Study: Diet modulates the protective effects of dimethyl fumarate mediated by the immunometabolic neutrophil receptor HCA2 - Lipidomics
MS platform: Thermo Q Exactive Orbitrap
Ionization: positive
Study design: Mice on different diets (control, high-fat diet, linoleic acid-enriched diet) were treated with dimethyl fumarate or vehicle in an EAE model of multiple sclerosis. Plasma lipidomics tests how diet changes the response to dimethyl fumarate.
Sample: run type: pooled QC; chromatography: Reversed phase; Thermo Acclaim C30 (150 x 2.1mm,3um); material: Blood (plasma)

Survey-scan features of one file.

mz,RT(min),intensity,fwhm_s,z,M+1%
699.634,16.36,3.7e5,12,-,-
654.638,16.36,3.7e5,9,-,-
900.679,16.36,3.4e5,22,-,-
808.620,16.41,1.8e6,10,1,51
1216.064,16.41,1.5e6,9,1,87
603.531,16.41,5.7e5,15,1,48
998.755,16.41,4.7e5,18,1,92
908.733,16.41,3.5e5,9,-,-
974.750,16.41,3.5e5,15,-,-
912.766,16.41,3.1e5,9,-,-
503.445,16.41,2.5e5,9,-,-
1322.151,16.41,2.4e5,7,-,-
802.666,16.45,6.8e6,21,1,55
1326.099,16.45,4.8e6,13,1,90
980.277,16.45,1.2e6,9,1,89
465.393,16.45,1.1e6,16,1,36
576.534,16.45,1.1e6,9,1,45
577.516,16.45,8.8e5,17,1,40
493.424,16.45,8.1e5,11,1,39
824.646,16.45,7.6e5,29,1,47
913.688,16.45,4.1e5,19,1,58
429.372,16.45,3.9e5,23,1,37
830.601,16.45,3.7e5,9,-,-
894.692,16.45,2.3e5,19,-,-
1309.159,16.48,8.3e6,10,1,89
836.650,16.48,8.4e5,13,-,-
687.553,16.51,1.1e7,19,1,46
648.629,16.51,9.7e6,13,1,47
682.597,16.51,9.2e6,16,1,46
1335.175,16.51,2.6e6,16,1,88
1318.233,16.51,2.3e6,8,1,101
612.607,16.51,2.1e6,10,1,45
841.716,16.51,1.5e6,16,1,52
686.584,16.51,6.6e5,10,1,45
1022.757,16.51,6.0e5,10,1,72
707.678,16.51,3.4e5,10,1,52
706.681,16.51,2.6e5,10,-,-
711.630,16.51,2.6e5,19,-,-
1225.138,16.51,2.5e5,8,-,-
760.621,16.55,3.0e6,13,1,49
495.440,16.55,2.0e6,10,1,36
521.456,16.55,1.6e6,10,1,37
856.676,16.55,1.4e6,16,1,65
703.527,16.55,9.8e5,16,1,51
619.602,16.55,9.2e5,13,1,47
782.603,16.55,8.1e5,13,1,49
804.586,16.55,5.4e5,13,1,50
1352.117,16.55,5.2e5,13,1,93
810.682,16.55,4.5e5,12,1,59
383.315,16.55,4.0e5,10,-,-
872.573,16.55,2.7e5,9,1,56
863.701,16.55,2.5e5,16,1,59
749.548,16.58,3.2e6,12,1,55
744.592,16.58,1.5e6,12,1,55
727.566,16.58,1.4e6,12,1,67
803.700,16.58,1.0e6,13,1,61
852.683,16.63,4.8e6,20,1,57
1517.422,16.63,6.6e5,11,1,112
1516.421,16.63,3.9e5,9,-,-
713.569,16.68,1.0e7,11,1,47
708.613,16.68,8.0e6,14,1,46
654.639,16.68,2.8e6,11,1,45
854.697,16.68,2.4e6,22,1,48
676.621,16.68,2.0e6,11,1,49
870.693,16.68,1.6e6,18,1,54
519.440,16.68,1.5e6,11,1,39
937.745,16.68,1.1e6,21,1,58
1266.199,16.68,1.1e6,9,-,-
491.409,16.68,9.9e5,11,1,33
874.666,16.68,9.0e5,18,1,60
729.543,16.68,9.0e5,11,1,50
911.728,16.68,8.7e5,19,-,-
636.628,16.68,4.3e5,11,-,-
784.620,16.68,3.3e5,14,-,-
1001.777,16.68,3.3e5,11,-,-
736.646,16.68,3.2e5,16,-,-
660.568,16.68,2.7e5,11,-,-
932.791,16.68,2.4e5,29,1,61
604.602,16.73,8.1e6,11,1,43
622.613,16.73,3.7e6,11,1,49
1459.287,16.73,2.0e6,8,1,96
810.638,16.73,1.6e6,11,1,57
818.663,16.73,1.4e6,19,1,48
922.659,16.73,1.1e6,17,1,56
1630.392,16.73,1.1e6,10,1,115
586.591,16.73,8.5e5,11,1,39
1279.023,16.73,6.3e5,10,2,95
778.608,16.73,6.3e5,15,1,49
1528.263,16.73,6.0e5,8,-,-
1720.358,16.73,4.8e5,10,1,103
963.628,16.73,4.7e5,17,1,54
990.647,16.73,4.2e5,19,1,63
1191.637,16.73,3.6e5,19,-,-
832.618,16.73,3.0e5,16,1,61
1288.019,16.73,2.8e5,10,-,-
840.644,16.73,2.8e5,15,-,-
772.658,16.73,2.6e5,35,-,-
905.669,16.77,9.8e6,15,1,54
1652.373,16.77,3.1e6,10,1,111
973.657,16.77,2.9e6,17,1,55
877.727,16.77,2.5e6,20,1,62
1041.644,16.77,2.0e6,17,1,49
912.767,16.77,1.7e6,17,1,56
1109.632,16.77,1.3e6,19,1,56
815.781,16.77,1.2e6,18,-,-
1024.772,16.77,9.9e5,13,1,62
838.183,16.77,8.9e5,10,1,27
853.653,16.77,8.2e5,12,1,70
919.687,16.77,8.1e5,18,1,37
895.639,16.77,7.8e5,17,1,66
1732.412,16.77,7.6e5,12,1,135
815.765,16.77,7.3e5,13,-,-
1245.028,16.77,6.2e5,10,2,169
815.598,16.77,5.9e5,12,-,-
866.659,16.77,5.1e5,19,1,61
1055.661,16.77,5.0e5,19,1,68
987.674,16.77,5.0e5,17,1,65
872.177,16.77,4.0e5,10,-,-
624.592,16.77,3.6e5,9,-,-
837.765,16.77,3.5e5,12,-,-
937.607,16.77,3.2e5,13,1,65
906.172,16.77,3.1e5,12,-,-
1031.613,16.77,3.0e5,22,1,73
1347.010,16.77,2.8e5,10,2,113
1058.631,16.77,2.8e5,19,1,73
874.749,16.77,2.7e5,12,1,49
939.661,16.77,2.7e5,12,2,103
948.738,16.77,2.7e5,9,-,-
1313.016,16.77,2.7e5,10,2,216
1382.008,16.77,2.5e5,10,-,-
915.624,16.77,2.5e5,10,-,-
828.683,16.81,3.5e6,22,1,55
844.678,16.81,2.6e6,25,1,57
629.548,16.81,1.3e6,13,1,47
1177.620,16.81,7.3e5,20,1,58
1123.650,16.81,4.1e5,19,1,62
1126.622,16.81,2.6e5,21,1,68
1099.603,16.81,2.4e5,19,1,66
998.757,16.85,1.1e6,10,1,63
1245.606,16.85,3.8e5,20,-,-
917.720,16.88,6.0e6,20,1,61
1649.372,16.88,1.5e6,7,1,102
954.787,16.88,5.2e5,17,1,64
933.694,16.88,4.6e5,20,1,73
953.793,16.88,2.5e5,20,-,-
1729.404,16.88,2.4e5,7,1,102
794.687,16.90,1.1e7,9,1,52
812.698,16.90,9.6e6,9,1,53
632.634,16.90,5.2e6,12,1,50
614.623,16.90,7.4e5,9,1,46
1646.369,16.90,6.7e5,5,1,113
902.665,16.90,6.3e5,12,1,57
786.638,16.94,8.2e5,9,1,51
670.610,16.96,1.6e6,12,1,55
891.706,16.96,1.1e6,26,1,56
630.619,16.96,1.1e6,10,1,41
903.286,16.96,6.9e5,10,1,83
865.689,16.96,6.4e5,16,1,46
648.630,16.96,5.1e5,10,1,53
1038.642,16.96,3.8e5,12,1,64
962.336,16.96,3.6e5,6,1,89
950.758,16.96,3.2e5,13,1,75
948.343,16.96,2.8e5,6,1,90
961.336,16.96,2.5e5,6,-,-
922.406,16.96,2.5e5,8,-,-
894.695,17.00,3.6e6,16,1,61
672.627,17.00,2.3e6,10,1,48
675.554,17.00,2.3e6,12,1,45
650.645,17.00,2.1e6,10,1,46
739.585,17.00,1.5e6,14,1,51
734.630,17.00,1.1e6,14,1,53
916.674,17.00,3.4e5,14,1,64
453.394,17.00,2.4e5,8,-,-
789.601,17.07,3.3e6,10,1,55
784.647,17.07,2.7e6,10,1,55
765.602,17.07,1.3e6,12,1,50
1000.776,17.07,1.2e6,10,1,62
760.647,17.07,1.1e6,10,1,54
805.577,17.07,5.7e5,7,-,-
701.572,17.10,3.3e5,9,1,42
646.613,17.13,2.8e6,11,1,42
1590.444,17.13,3.0e5,9,1,148
886.752,17.13,2.7e5,33,1,51
624.631,17.16,1.9e6,11,1,42
1054.301,17.16,7.1e5,9,1,102
684.629,17.16,6.0e5,9,1,46
606.620,17.16,5.3e5,11,1,42
644.637,17.16,2.4e5,11,1,55
812.656,17.16,2.4e5,16,1,49
915.708,17.25,2.2e6,15,1,65
747.631,17.25,1.8e6,11,1,53
769.613,17.25,1.7e6,9,1,55
910.753,17.25,1.4e6,13,1,57
785.589,17.25,4.9e5,11,-,-
477.337,17.25,3.5e5,11,1,32
485.400,17.25,3.0e5,11,1,35
761.628,17.25,2.6e5,9,1,46
690.638,17.31,5.7e6,10,1,49
668.656,17.31,5.3e6,9,1,46
870.697,17.31,4.9e6,16,1,56
